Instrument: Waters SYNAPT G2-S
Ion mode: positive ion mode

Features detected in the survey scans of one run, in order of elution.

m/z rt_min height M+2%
758.878 11.56 2.6e3 -
753.496 11.56 2.6e3 -
783.506 11.65 4.5e3 -
681.429 11.65 4.5e3 -
766.689 11.65 4.5e3 -
774.487 11.65 3.9e3 -
805.516 11.65 3.7e3 -
684.424 11.65 3.6e3 -
820.529 11.65 3.1e3 -
773.505 11.65 3.1e3 -
822.516 11.65 2.9e3 -
754.497 11.65 2.9e3 -
711.305 11.65 2.8e3 -
757.679 11.65 2.6e3 -
698.281 11.65 2.6e3 -
738.058 11.65 2.6e3 -
749.977 11.65 2.6e3 -
809.509 11.65 2.5e3 -
787.893 11.65 2.3e3 -
737.961 11.65 2.2e3 -
741.265 11.65 2.2e3 -
750.072 11.65 2.1e3 -
680.440 11.71 3.7e3 -
671.420 11.71 3.3e3 -
706.467 11.71 3.1e3 -
709.274 11.71 3.0e3 -
790.490 11.71 2.4e3 -
728.267 11.71 2.4e3 -
777.899 11.71 2.3e3 -
663.431 11.71 1.8e3 -
774.902 11.76 2.7e3 -
714.466 11.76 2.6e3 -
723.289 11.76 2.6e3 -
673.432 11.76 2.5e3 -
827.533 11.76 2.4e3 -
723.124 11.76 2.4e3 -
777.502 11.76 2.4e3 -
737.472 11.85 4.0e3 -
802.505 11.85 3.9e3 -
716.471 11.85 3.5e3 -
681.438 11.85 2.8e3 -
778.511 11.85 2.7e3 -
701.106 11.85 2.7e3 -
697.456 11.85 2.4e3 -
741.134 11.85 2.3e3 -
847.551 11.85 2.2e3 -
722.466 11.91 4.5e3 -
745.480 11.91 4.2e3 -
725.456 11.91 3.6e3 -
771.483 11.91 3.1e3 -
767.501 11.91 2.7e3 -
782.480 11.91 2.5e3 -
770.087 11.91 2.4e3 -
697.429 11.91 2.1e3 -
705.459 11.99 3.3e3 -
715.456 11.99 3.1e3 -
755.471 11.99 3.1e3 -
742.462 11.99 2.6e3 -
758.495 11.99 2.4e3 -
698.115 11.99 2.2e3 -
780.499 12.05 3.3e3 -
771.499 12.05 3.1e3 -
665.406 12.05 2.9e3 -
764.495 12.05 2.7e3 -
825.516 12.05 2.4e3 -
734.958 12.05 2.1e3 -
814.508 12.05 2.0e3 -
710.657 12.05 1.9e3 -
787.509 12.13 4.6e3 -
694.430 12.13 3.8e3 -
714.643 12.13 2.5e3 -
764.680 12.13 2.5e3 -
740.662 12.13 2.4e3 -
721.265 12.13 2.0e3 -
724.474 12.13 2.0e3 -
832.538 12.13 1.8e3 -
691.431 12.19 2.3e3 -
707.293 12.19 2.3e3 -
738.480 12.19 2.1e3 -
682.432 12.25 3.2e3 -
700.455 12.25 2.6e3 -
751.982 12.25 2.3e3 -
759.976 12.25 2.2e3 -
733.451 12.25 2.1e3 -
742.478 12.33 2.8e3 -
704.453 12.33 2.8e3 -
840.534 12.33 2.7e3 -
713.654 12.33 2.6e3 -
790.509 12.33 2.2e3 -
693.935 12.33 2.2e3 -
717.884 12.33 1.6e3 -
742.679 12.39 2.1e3 -
795.503 12.39 2.1e3 -
729.885 12.39 1.8e3 -
768.487 12.47 3.5e3 -
687.441 12.47 2.7e3 -
660.411 12.47 2.4e3 -
717.464 12.47 2.4e3 -
819.521 12.47 1.9e3 -
692.430 12.53 3.2e3 -
